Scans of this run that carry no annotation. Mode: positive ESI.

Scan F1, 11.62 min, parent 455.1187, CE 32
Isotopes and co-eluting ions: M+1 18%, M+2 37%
-----
343.1356	999
423.0905	278
441.0986	172
253.1941	134
361.1465	127
427.1692	112
409.1551	55
213.1636	53
391.1450	53
271.2055	51
325.1266	46
145.1014	39
375.1655	32
329.1935	31
311.1874	31
357.1478	26
310.1042	26
323.1098	26
157.1007	24
159.1184	23
131.0860	23
293.1910	21
121.1018	21
197.1333	20
-----

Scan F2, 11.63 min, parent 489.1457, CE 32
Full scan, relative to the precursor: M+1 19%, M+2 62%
-----
443.1131	999
327.1230	923
345.1358	912
325.1114	558
461.1099	532
425.1248	522
312.1031	250
283.0635	174
317.0667	138
323.0964	120
136.9219	115
253.1972	115
253.0544	114
407.1149	110
154.9340	110
271.2049	109
457.1155	106
267.0715	92
269.0184	89
265.0555	88
363.1475	86
458.4191	84
-----

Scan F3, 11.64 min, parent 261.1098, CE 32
-----
135.0137	999
153.0248	702
84.9602	697
214.9606	655
186.9296	542
169.9251	484
204.9402	478
220.8831	477
247.0528	447
232.9711	394
232.8817	333
201.0468	276
96.9642	268
246.9339	255
187.9358	253
101.0782	227
-----

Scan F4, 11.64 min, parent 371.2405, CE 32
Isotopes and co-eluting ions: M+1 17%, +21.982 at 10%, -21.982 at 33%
-----
371.2424	999
322.9532	19
240.7021	15
63.6511	14
69.2205	13
-----

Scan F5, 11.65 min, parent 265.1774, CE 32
-----
265.1783	999
220.9946	280
202.9853	224
251.0053	177
232.9961	176
84.9603	165
237.9075	137
172.9751	99
219.8926	84
146.9742	79
220.9489	75
227.9511	72
208.8837	71
190.8729	66
-----

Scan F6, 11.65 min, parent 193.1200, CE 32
-----
161.0122	999
84.9598	985
132.9576	386
179.0228	330
133.0173	307
146.9682	231
116.9624	227
72.9371	212
160.9521	178
115.0069	171
178.9650	150
164.9790	131
90.9478	120
56.9651	111
128.9573	103
150.9685	97
151.0277	96
147.9655	92
104.9635	86
102.9702	72
56.9426	70
118.9428	62
145.9648	62
102.9476	57
103.9395	54
147.1170	48
175.1123	43
74.9526	39
-----

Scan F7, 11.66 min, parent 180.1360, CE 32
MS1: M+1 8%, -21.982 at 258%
-----
84.9598	999
116.9861	139
102.9694	115
88.9524	70
100.9528	58
145.9658	44
117.9551	39
180.1381	38
134.9972	37
149.0246	36
87.9447	34
127.9567	32
70.9423	32
163.0403	28
-----

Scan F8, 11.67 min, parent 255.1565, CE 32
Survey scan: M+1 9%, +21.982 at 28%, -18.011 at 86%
-----
84.9599	999
223.1320	708
240.9418	617
139.0730	570
241.0374	416
196.9193	345
222.9945	343
213.0128	339
208.9784	293
80.9477	269
225.0426	265
227.0258	263
223.0622	250
237.1474	225
164.9931	161
214.9280	158
195.9129	151
226.9240	134
194.9992	123
212.9415	123
185.9290	120
196.9565	119
215.8040	115
95.0845	111
190.9708	111
197.9311	103
155.1120	100
-----

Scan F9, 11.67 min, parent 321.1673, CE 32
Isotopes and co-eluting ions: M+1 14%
-----
321.1655	999
216.8743	60
239.8348	50
292.9192	47
90.8837	45
206.8902	44
151.8097	44
312.2001	44
269.9023	43
-----

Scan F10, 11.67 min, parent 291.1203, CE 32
-----
218.8670	999
220.8837	465
208.8828	369
217.0757	285
276.9469	234
84.9598	233
202.8737	211
259.1248	185
190.8721	146
199.0683	126
245.0708	125
219.8718	117
206.8695	105
102.9480	101
51.9399	97
84.9371	93
176.1435	90
-----

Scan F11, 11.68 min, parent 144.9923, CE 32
-----
84.9598	999
102.9701	89
98.9869	85
99.0436	56
116.9968	41
100.9577	32
88.0752	29
71.9514	25
143.1181	24
127.0398	21
-----

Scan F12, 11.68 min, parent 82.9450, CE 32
-----
55.0545	999
56.0497	304
-----

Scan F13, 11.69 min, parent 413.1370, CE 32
-----
142.9389	999
301.1406	688
189.0157	253
171.0052	134
-----

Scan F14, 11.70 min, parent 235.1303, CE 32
-----
235.1307	999
84.9595	293
207.0528	282
189.0443	255
220.9067	193
163.0286	185
206.9276	168
145.0169	117
188.9675	115
179.1047	98
202.8940	92
224.8683	91
119.0015	89
149.0601	88
220.9861	82
175.1140	76
56.9655	73
-----

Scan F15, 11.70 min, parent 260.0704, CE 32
-----
213.9599	999
203.9384	864
168.9254	846
185.9278	742
231.9699	584
186.9354	329
167.9174	220
183.9127	159
227.9753	144
55.9349	143
197.9279	106
219.8743	99
214.9374	78
84.9602	77
196.9200	76
150.9163	69
217.9546	62
199.9433	61
182.9406	59
213.9234	58
185.9628	57
201.9274	55
204.9440	51
117.9351	49
245.9871	48
125.0965	47
96.9961	47
232.0497	44
-----

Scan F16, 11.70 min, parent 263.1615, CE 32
-----
84.9599	999
174.9010	954
248.9020	856
208.8824	724
192.9118	567
190.8747	421
248.9667	305
125.0968	298
220.9073	254
217.0358	203
230.8913	188
159.0133	172
189.0059	171
249.0230	148
236.8792	142
102.9702	113
-----

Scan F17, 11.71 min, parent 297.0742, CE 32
-----
283.0313	999
281.0507	624
265.0192	323
267.0018	303
285.0457	202
253.8663	199
73.0470	184
184.9487	173
225.0441	148
268.8222	115
91.0571	108
208.8829	107
218.8658	100
283.9119	97
250.9019	94
84.9603	84
190.8738	83
224.8732	68
-----

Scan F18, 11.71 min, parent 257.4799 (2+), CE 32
-----
226.1802	999
242.9292	435
84.9598	150
180.1755	137
163.1484	132
259.1914	112
243.9363	90
224.9190	87
181.1583	83
210.9481	81
227.4496	74
260.9415	68
216.9165	61
80.9481	59
81.0697	57
182.9078	54
95.0854	53
211.9658	49
200.9237	49
243.0911	48
173.1341	46
208.1709	45
107.0854	45
200.0129	45
196.9213	44
243.0184	40
97.1004	38
155.6871	35
-----

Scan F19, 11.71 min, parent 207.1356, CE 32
-----
192.9708	999
178.9580	958
84.9595	838
146.9671	810
207.1373	668
146.9952	530
99.0806	448
128.9566	445
160.9470	305
164.9776	297
145.9625	260
179.1066	231
174.9910	205
128.9852	184
116.9848	184
90.9472	183
100.9909	149
165.0051	145
177.9576	141
72.9374	140
157.9654	137
193.0067	133
103.9483	127
116.9645	115
104.9630	113
193.9709	112
175.9877	111
174.9611	105
-----

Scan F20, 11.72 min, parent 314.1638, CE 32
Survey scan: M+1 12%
-----
300.1476	999
282.1374	629
300.0634	67
314.1621	66
264.1266	55
256.1595	24
282.2091	23
-----

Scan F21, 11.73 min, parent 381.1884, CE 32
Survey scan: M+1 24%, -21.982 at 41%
-----
381.1875	999
100.1124	118
349.1955	47
201.8462	29
135.1252	23
-----

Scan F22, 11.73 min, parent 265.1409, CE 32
-----
220.9951	999
202.9867	654
232.9972	492
84.9603	491
251.0061	486
237.9101	474
227.9538	463
176.8997	300
236.9573	230
190.9852	218
208.8837	201
219.9006	192
70.0833	153
188.9686	152
-----

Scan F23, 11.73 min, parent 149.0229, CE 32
-----
84.9597	999
149.0237	291
129.6407	74
62.1755	57
72.9235	56
-----

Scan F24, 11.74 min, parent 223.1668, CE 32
-----
181.0860	999
207.0326	38
163.0748	38
209.0125	29
153.0549	26
139.0390	22
-----

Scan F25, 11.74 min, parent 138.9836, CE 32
-----
55.0145	999
129.8740	887
85.0816	853
55.9815	826
117.0263	816
81.9440	806
84.1132	725
51.9038	689
-----

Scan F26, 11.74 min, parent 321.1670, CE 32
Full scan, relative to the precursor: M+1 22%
-----
321.1648	999
306.9382	152
307.1646	109
222.8827	93
-----

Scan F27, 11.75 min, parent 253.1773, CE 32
-----
221.1519	999
182.9957	838
201.0068	669
84.9595	556
140.9848	504
238.9444	291
155.0010	232
153.9923	118
210.9998	114
229.0013	107
224.9349	107
197.0123	92
116.9850	92
203.0246	91
206.9259	91
190.9682	75
163.0061	74
175.0040	72
-----

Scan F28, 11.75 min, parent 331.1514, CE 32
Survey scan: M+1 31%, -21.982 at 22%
-----
229.0841	999
270.9825	942
85.0287	864
207.1019	783
317.0987	469
273.1078	442
181.0859	335
226.9931	276
275.0872	258
255.0282	257
98.9838	228
299.1062	178
179.1060	161
273.0455	148
80.9480	139
76.9986	119
50.9737	104
-----

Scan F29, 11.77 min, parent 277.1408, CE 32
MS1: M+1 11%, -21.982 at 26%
-----
277.1379	999
208.8838	86
231.0821	49
259.0734	44
190.8733	38
262.9252	35
203.0843	35
235.1672	27
84.9591	26
205.0992	25
218.8652	25
72.9366	24
263.0631	23
224.8759	21
105.0323	21
206.8659	20
236.8763	18
191.8780	18
262.9822	13
207.8752	11
220.8843	11
55.9342	11
201.0410	10
190.0779	9
226.8947	9
102.9474	8
248.8460	8
209.8871	8
-----

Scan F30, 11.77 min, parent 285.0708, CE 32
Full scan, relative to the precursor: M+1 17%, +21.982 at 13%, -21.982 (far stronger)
-----
241.0811	999
285.0683	668
253.0273	120
84.9596	109
182.9951	100
256.8816	51
201.0043	50
253.0856	45
238.8729	44
140.9846	36
271.0447	32
242.9325	20
-----

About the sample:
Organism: Homo sapiens
Mass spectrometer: Thermo Q Exactive HF-X Orbitrap
Run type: standard
Material: NIST SRM 1950 blood plasma
Run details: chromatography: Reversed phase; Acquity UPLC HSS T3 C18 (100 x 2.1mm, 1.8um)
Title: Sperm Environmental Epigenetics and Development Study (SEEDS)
